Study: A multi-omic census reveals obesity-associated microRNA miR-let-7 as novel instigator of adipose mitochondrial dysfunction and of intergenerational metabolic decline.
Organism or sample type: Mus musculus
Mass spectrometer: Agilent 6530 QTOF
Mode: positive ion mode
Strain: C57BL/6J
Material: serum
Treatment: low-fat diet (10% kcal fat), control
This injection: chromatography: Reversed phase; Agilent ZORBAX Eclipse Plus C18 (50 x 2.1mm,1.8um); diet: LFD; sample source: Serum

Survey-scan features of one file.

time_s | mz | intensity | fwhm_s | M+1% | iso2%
548 | 443.306 | 1.4e3 | 11 | - | -
548 | 145.116 | 1.1e3 | 3 | - | -
548 | 406.203 | 1.9e3 | 18 | 32 | -
548 | 158.155 | 7.7e2 | 9 | - | -
548 | 263.077 | 7.4e2 | 20 | - | -
549 | 352.341 | 7.7e2 | 12 | - | -
549 | 406.307 | 7.6e2 | 3 | - | -
550 | 426.314 | 1.0e3 | 6 | - | -
550 | 147.080 | 9.0e2 | 3 | - | -
550 | 998.703 | 7.7e2 | 12 | - | -
550 | 766.525 | 9.2e2 | 7 | - | -
550 | 341.366 | 7.7e2 | 5 | - | -
550 | 327.194 | 7.0e2 | 8 | - | -
550 | 229.272 | 8.6e2 | 13 | - | -
550 | 459.276 | 7.9e2 | 2 | - | -
550 | 100.187 | 7.3e2 | 5 | - | -
551 | 455.317 | 1.9e3 | 2 | - | -
551 | 443.311 | 1.2e3 | 3 | - | -
551 | 114.070 | 1.1e3 | 2 | - | -
551 | 124.087 | 8.0e2 | 18 | - | -
551 | 565.327 | 7.9e2 | 2 | - | -
551 | 418.298 | 7.3e2 | 5 | - | -
551 | 360.346 | 6.9e2 | 3 | - | -
551 | 434.335 | 3.2e3 | 15 | - | -
551 | 501.166 | 1.2e3 | 14 | - | -
551 | 242.926 | 1.0e3 | 20 | - | -
551 | 276.170 | 8.2e2 | 8 | - | -
551 | 342.372 | 1.5e3 | 23 | - | -
551 | 136.052 | 8.3e2 | 6 | - | -
551 | 456.313 | 7.3e2 | 3 | - | -
551 | 271.153 | 7.1e2 | 4 | - | -
552 | 480.235 | 1.3e3 | 17 | - | -
552 | 810.559 | 7.9e2 | 10 | - | -
552 | 894.486 | 7.8e2 | 20 | - | -
552 | 941.705 | 6.9e2 | 24 | - | -
552 | 122.094 | 1.5e3 | 11 | - | -
553 | 766.537 | 8.6e2 | 2 | 41 | -
553 | 368.422 | 7.7e2 | 5 | - | -
553 | 100.183 | 7.5e2 | 5 | - | -
553 | 455.308 | 1.9e3 | 17 | - | -
553 | 135.003 | 7.6e2 | 17 | - | -
553 | 407.206 | 7.5e2 | 4 | - | -
553 | 158.152 | 6.9e2 | 4 | - | -
553 | 145.985 | 2.7e3 | 62 | - | -
553 | 430.913 | 2.1e3 | 4 | - | -
554 | 485.189 | 1.2e3 | 4 | 39 | -
554 | 242.925 | 1.2e3 | 3 | - | -
554 | 147.076 | 9.6e2 | 5 | - | -
554 | 304.296 | 8.2e2 | 5 | - | -
554 | 915.410 | 7.5e2 | 3 | - | -
554 | 426.311 | 8.1e2 | 2 | - | -
554 | 446.889 | 6.9e2 | 12 | - | -
554 | 100.156 | 1.5e3 | 6 | - | -
554 | 261.129 | 9.6e2 | 1 | - | -
554 | 838.839 | 7.4e2 | 21 | - | -
555 | 498.902 | 1.5e3 | 14 | - | -
555 | 678.474 | 8.3e2 | 15 | - | -
555 | 861.611 | 8.1e2 | 21 | - | -
555 | 435.335 | 7.8e2 | 12 | - | -
555 | 273.165 | 7.7e2 | 5 | - | -
555 | 340.359 | 1.6e3 | 11 | - | -
556 | 900.449 | 7.0e2 | 10 | - | -
556 | 352.339 | 8.6e2 | 3 | - | -
556 | 430.916 | 1.8e3 | 13 | - | -
556 | 485.194 | 1.2e3 | 17 | - | -
556 | 64.081 | 9.7e2 | 23 | - | -
556 | 147.079 | 8.7e2 | 2 | - | -
557 | 158.966 | 1.8e3 | 4 | - | -
557 | 242.928 | 1.2e3 | 4 | - | -
557 | 145.116 | 1.1e3 | 4 | - | -
557 | 276.167 | 9.0e2 | 2 | - | -
557 | 766.526 | 7.5e2 | 4 | - | -
557 | 702.864 | 9.4e2 | 14 | - | -
557 | 722.501 | 9.2e2 | 14 | - | -
557 | 480.232 | 1.2e3 | 5 | - | -
558 | 145.077 | 1.8e3 | 8 | - | -
558 | 122.093 | 1.4e3 | 11 | - | -
558 | 121.170 | 1.1e3 | 12 | - | -
559 | 634.877 | 1.1e3 | 16 | - | -
559 | 422.325 | 1.2e3 | 11 | - | -
559 | 459.272 | 9.3e2 | 4 | - | -
559 | 352.339 | 7.2e2 | 4 | - | -
560 | 104.109 | 1.5e3 | 2 | - | -
560 | 443.301 | 1.3e3 | 5 | - | -
560 | 158.154 | 7.1e2 | 17 | - | -
560 | 362.926 | 1.8e3 | 26 | - | -
560 | 147.078 | 9.3e2 | 5 | - | -
561 | 455.304 | 1.4e3 | 9 | - | -
561 | 899.440 | 1.3e3 | 27 | - | -
561 | 861.611 | 6.9e2 | 9 | - | -
561 | 294.939 | 1.1e3 | 30 | - | -
561 | 342.374 | 1.1e3 | 7 | - | -
561 | 915.413 | 9.0e2 | 15 | - | -
561 | 304.301 | 8.6e2 | 8 | - | -
561 | 352.345 | 8.5e2 | 4 | - | -
562 | 480.238 | 1.4e3 | 10 | - | -
562 | 998.694 | 8.4e2 | 18 | - | -
562 | 128.151 | 8.2e2 | 4 | - | -
562 | 59.061 | 1.1e3 | 10 | - | -
563 | 64.082 | 1.0e3 | 7 | - | -
